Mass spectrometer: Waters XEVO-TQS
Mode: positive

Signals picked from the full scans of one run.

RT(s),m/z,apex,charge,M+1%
455,219.614,2.8e7,-,-
455,220.318,2.7e7,-,-
455,241.247,1.6e7,-,-
455,240.863,1.5e7,-,-
455,240.799,1.3e7,-,-
455,240.735,1.3e7,-,-
455,240.607,1.2e7,-,-
455,240.543,1.0e7,-,-
455,241.375,9.9e6,-,-
455,276.642,6.5e6,-,-
455,277.090,6.4e6,-,-
455,226.782,5.4e6,-,-
455,220.574,5.3e6,-,-
455,276.578,5.0e6,-,-
455,150.040,4.9e6,-,-
457,277.282,5.6e6,-,-
457,142.807,4.6e6,-,-
457,221.022,4.4e6,-,-
457,172.954,4.0e6,-,-
458,279.202,6.8e6,-,-
458,276.706,6.0e6,-,-
458,150.232,4.6e6,-,-
459,216.541,4.9e6,-,-
459,173.018,4.0e6,-,-
459,229.918,4.0e6,-,-
460,173.338,4.2e6,-,-
461,163.481,5.3e6,-,-
461,227.230,4.9e6,-,-
462,120.790,4.9e6,-,-
462,256.673,4.3e6,-,-
462,177.242,4.0e6,-,-
463,134.679,4.3e6,-,-
465,146.904,9.7e6,-,-
465,192.155,4.1e6,-,-
466,146.584,9.5e6,-,-
466,226.718,4.7e6,-,-
466,388.331,4.5e6,-,-
467,121.046,6.1e6,-,-
467,119.894,5.0e6,-,-
468,138.903,5.6e6,-,-
469,120.918,5.6e6,-,-
469,388.203,5.2e6,-,-
469,139.031,5.0e6,-,-
469,224.798,4.0e6,-,-
470,131.223,1.3e7,-,-
470,75.026,1.3e7,-,-
470,75.218,9.7e6,-,-
470,222.686,7.6e6,-,-
470,223.134,7.5e6,-,-
470,388.075,5.4e6,-,-
470,388.011,5.3e6,-,-
470,227.038,5.3e6,-,-
470,121.174,5.2e6,-,-
470,226.654,4.4e6,-,-
471,74.578,1.3e7,-,-
471,163.289,1.2e7,-,-
471,146.968,1.1e7,-,-
471,130.326,9.6e6,-,-
471,222.814,9.1e6,-,-
471,222.622,8.8e6,-,-
471,222.942,8.1e6,-,-
471,222.430,4.8e6,-,-
471,119.958,4.5e6,-,-
471,296.868,4.4e6,-,-
471,119.766,4.1e6,-,-
471,191.387,4.0e6,-,-
472,149.720,5.8e6,-,-
472,164.313,4.8e6,-,-
472,328.934,4.3e6,-,-
473,223.070,8.5e6,-,-
473,278.882,7.9e6,-,-
473,223.262,5.5e6,-,-
474,222.878,8.7e6,-,-
474,222.558,7.3e6,-,-
474,222.494,6.5e6,-,-
474,297.060,4.5e6,-,-
474,163.417,4.3e6,-,-
475,406.253,6.5e6,-,-
475,190.043,4.7e6,-,-
475,296.676,4.3e6,-,-
476,387.115,1.2e7,-,-
476,147.032,9.4e6,-,-
476,162.329,7.9e6,-,-
476,223.198,6.6e6,-,-
476,189.851,4.3e6,-,-
477,404.908,1.9e7,-,-
477,222.750,9.7e6,-,-
477,223.006,8.3e6,-,-
477,387.499,8.2e6,-,-
477,120.854,5.8e6,-,-
477,163.929,5.7e6,-,-
477,288.867,4.7e6,-,-
477,173.402,3.9e6,-,-
478,146.840,1.1e7,-,-
478,405.548,8.2e6,-,-
478,180.570,7.6e6,-,-
478,406.189,6.1e6,-,-
478,296.932,5.5e6,-,-
478,334.631,4.0e6,-,-
478,296.740,3.8e6,-,-
479,386.795,1.3e7,-,-
479,386.731,1.1e7,-,-
479,386.603,9.8e6,-,-
479,180.634,8.8e6,-,-
479,386.539,7.4e6,-,-
479,121.110,5.8e6,-,-
479,387.819,5.5e6,-,-
479,296.996,5.0e6,-,-
479,227.102,4.9e6,-,-
479,288.611,4.9e6,-,-
479,312.485,4.8e6,-,-
479,120.534,4.7e6,-,-
479,296.612,4.4e6,-,-
479,388.395,4.3e6,-,-
480,405.164,2.3e7,-,-
480,404.972,2.2e7,-,-
480,404.652,1.7e7,-,-
480,387.051,1.3e7,-,-
480,387.307,1.3e7,-,-
480,386.987,1.2e7,-,-
480,387.371,1.2e7,-,-
480,405.932,6.9e6,-,-
480,163.993,6.0e6,-,-
480,388.139,6.0e6,-,-
480,227.806,5.4e6,-,-
480,387.947,5.3e6,-,-
480,228.318,5.0e6,-,-
480,327.014,4.7e6,-,-
480,387.883,4.7e6,-,-
480,228.126,4.3e6,-,-
480,120.470,4.1e6,-,-
481,386.667,9.3e6,-,-
481,313.189,7.8e6,-,-
481,90.771,6.6e6,-,-
481,312.869,6.2e6,-,-
481,91.027,6.2e6,-,-
481,387.563,5.9e6,-,-
481,334.951,5.6e6,-,-
481,90.579,4.7e6,-,-
482,163.225,1.6e7,-,-
482,405.420,1.4e7,-,-
482,74.706,1.2e7,-,-
482,147.096,1.0e7,-,-
482,149.976,6.8e6,-,-
482,90.963,6.5e6,-,-
482,313.125,6.3e6,-,-
482,398.892,5.7e6,-,-
482,91.219,5.3e6,-,-
482,327.078,4.8e6,-,-
482,228.062,4.3e6,-,-
483,163.033,2.5e7,-,-
483,162.713,2.3e7,-,-
483,148.888,1.5e7,-,-
483,404.588,1.4e7,-,-
483,405.356,1.4e7,-,-
483,387.243,1.3e7,-,-
483,148.504,1.1e7,-,-
483,146.712,1.0e7,-,-
483,180.890,9.9e6,-,-
483,175.194,9.2e6,-,-
483,180.506,7.0e6,-,-
483,312.613,5.8e6,-,-
483,405.676,5.5e6,-,-
483,90.643,5.0e6,-,-
483,172.890,4.4e6,-,-
483,121.238,4.3e6,-,-
483,335.015,4.0e6,-,-
483,119.574,4.0e6,-,-
483,227.550,3.9e6,-,-
484,162.905,2.7e7,-,-
484,405.036,2.2e7,-,-
484,405.228,2.1e7,-,-
484,162.457,2.0e7,-,-
484,404.780,1.9e7,-,-
484,405.100,1.9e7,-,-
484,404.716,1.9e7,-,-
484,405.292,1.7e7,-,-
484,405.484,1.2e7,-,-
484,180.954,1.1e7,-,-
484,405.612,7.5e6,-,-
484,405.868,7.2e6,-,-
484,405.997,7.0e6,-,-
484,163.737,6.9e6,-,-
484,405.805,6.8e6,-,-
484,405.740,6.0e6,-,-
484,406.317,5.1e6,-,-
484,74.386,4.6e6,-,-
484,335.143,4.4e6,-,-
484,326.758,4.2e6,-,-
485,162.777,2.5e7,-,-
485,162.585,2.3e7,-,-
485,386.923,1.3e7,-,-
485,386.859,1.2e7,-,-
485,387.179,1.2e7,-,-
485,75.154,1.1e7,-,-
485,387.435,8.0e6,-,-
485,278.946,7.3e6,-,-
485,312.741,6.1e6,-,-
485,406.381,5.7e6,-,-
485,335.079,5.3e6,-,-
